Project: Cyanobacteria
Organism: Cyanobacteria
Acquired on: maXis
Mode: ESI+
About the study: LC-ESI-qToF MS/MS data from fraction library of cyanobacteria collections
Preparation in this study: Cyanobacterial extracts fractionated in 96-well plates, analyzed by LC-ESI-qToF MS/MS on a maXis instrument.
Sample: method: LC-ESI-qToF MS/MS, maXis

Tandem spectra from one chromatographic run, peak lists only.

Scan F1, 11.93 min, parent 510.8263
mz,intensity
97.113,8
150.121,8
226.261,9
254.284,24
255.288,8
256.266,20
270.325,8
282.310,13
284.295,16
286.310,14
304.969,13
313.206,7
373.161,8
394.886,7
423.279,7
441.295,21
442.292,7
443.325,8
455.319,13
462.308,10
471.098,9
473.101,13
477.774,9
490.685,7
493.558,7
507.800,8
508.322,9
508.547,100

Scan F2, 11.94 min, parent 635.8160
mz,intensity
91.052,12
151.035,32
158.964,48
192.122,14
207.105,24
221.153,12
223.097,12
226.951,100
252.979,10
277.175,16
283.268,15
293.171,21
294.936,11
304.272,10
309.203,14
311.292,16
333.961,13
362.927,78
430.913,39
498.902,18
569.314,24
573.462,20
573.479,17
574.482,12
589.482,21
632.499,13
633.498,41
633.575,11

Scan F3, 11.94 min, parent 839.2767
mz,intensity
151.035,10
158.965,25
185.163,11
209.096,10
217.108,12
226.953,100
227.955,17
265.966,11
270.980,16
273.054,11
295.938,10
362.931,18
430.919,18
480.269,11
498.897,11
566.886,39
634.883,16
636.956,11
702.865,28
703.876,18
742.463,18
770.871,18
771.489,13
772.482,13
792.165,10
835.584,13
837.585,20
837.713,12

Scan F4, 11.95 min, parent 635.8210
mz,intensity
130.166,10
151.035,67
158.964,29
207.098,14
221.150,23
226.950,93
283.263,11
293.173,14
294.935,12
301.207,11
304.273,37
307.183,25
309.206,25
310.207,14
311.299,14
340.198,11
362.924,95
364.924,15
391.315,16
430.914,100
461.429,12
485.786,12
498.902,29
573.464,14
589.479,30
590.482,17
632.578,20
633.488,68

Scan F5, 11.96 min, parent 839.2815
mz,intensity
119.895,6
150.158,6
158.963,8
184.883,7
200.109,7
226.950,100
227.954,8
271.133,6
283.182,7
289.338,8
362.924,18
430.913,21
447.923,6
495.556,8
498.910,9
566.884,19
634.884,16
635.874,9
702.866,18
703.552,6
723.587,7
745.771,7
770.838,10
771.488,12
835.466,6
836.599,15
837.598,7
837.707,11

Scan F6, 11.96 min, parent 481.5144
mz,intensity
107.973,10
127.151,15
184.951,15
228.223,13
229.079,11
243.950,15
255.290,14
261.137,10
296.930,12
315.028,14
357.186,12
395.126,13
413.940,12
417.131,13
420.242,12
422.439,12
423.273,11
437.481,13
441.294,100
441.441,15
442.302,48
477.508,10
478.285,13
479.266,16
479.331,13
479.385,15
479.496,12
481.515,31

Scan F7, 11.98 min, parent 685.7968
mz,intensity
189.100,6
198.914,7
219.158,6
221.086,6
226.949,10
256.971,8
263.186,6
271.107,6
273.092,6
273.128,6
281.937,6
289.177,7
329.209,9
341.020,9
352.899,9
362.928,9
396.820,6
404.386,6
473.295,7
566.873,6
595.679,6
665.476,9
676.766,6
678.667,6
682.631,7
683.434,100
683.966,7
685.806,7

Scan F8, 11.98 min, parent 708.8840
mz,intensity
121.101,11
129.987,14
158.959,16
173.109,11
198.138,12
226.947,17
232.986,22
289.182,11
291.182,11
303.126,13
437.262,11
439.205,46
440.192,12
495.268,100
496.272,47
551.324,73
552.331,16
553.326,16
607.391,22
608.386,16
639.507,11
661.938,11
663.455,85
664.448,39
666.466,11
705.519,11
706.507,19
707.377,16

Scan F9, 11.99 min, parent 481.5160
mz,intensity
199.057,19
226.955,40
229.121,20
236.206,19
249.977,21
256.264,24
258.277,20
270.324,25
275.167,20
284.304,25
315.168,33
324.355,22
331.184,19
404.246,31
413.151,20
415.017,19
436.493,19
439.290,23
441.297,100
442.298,58
477.499,20
478.363,22
478.778,33
479.254,18
481.512,82

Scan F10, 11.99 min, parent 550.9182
mz,intensity
129.985,25
143.087,22
158.965,24
189.010,23
220.069,23
232.992,24
240.266,27
254.281,33
255.280,23
265.956,23
282.312,25
299.352,23
304.242,26
362.927,24
385.305,28
416.039,22
447.409,28
464.520,27
481.184,25
481.262,37
492.549,37
505.289,23
508.542,100
508.971,23
509.545,65
514.439,29
548.816,25
549.309,24

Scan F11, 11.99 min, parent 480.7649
mz,intensity
90.974,17
97.096,20
131.162,25
135.000,20
196.997,19
228.238,24
229.256,18
243.953,29
254.279,19
256.267,15
257.263,20
258.079,18
285.298,16
297.325,23
414.267,17
416.311,22
433.342,18
438.374,20
439.849,18
441.297,100
441.713,13
442.300,68
464.520,36
478.199,19
478.244,27
478.299,13
478.825,18

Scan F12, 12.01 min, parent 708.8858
mz,intensity
383.145,6
439.202,20
440.208,10
495.266,100
496.269,45
497.270,6
551.327,34
552.329,17
553.334,9
607.390,15
608.395,7
663.453,64
664.456,29
665.455,12
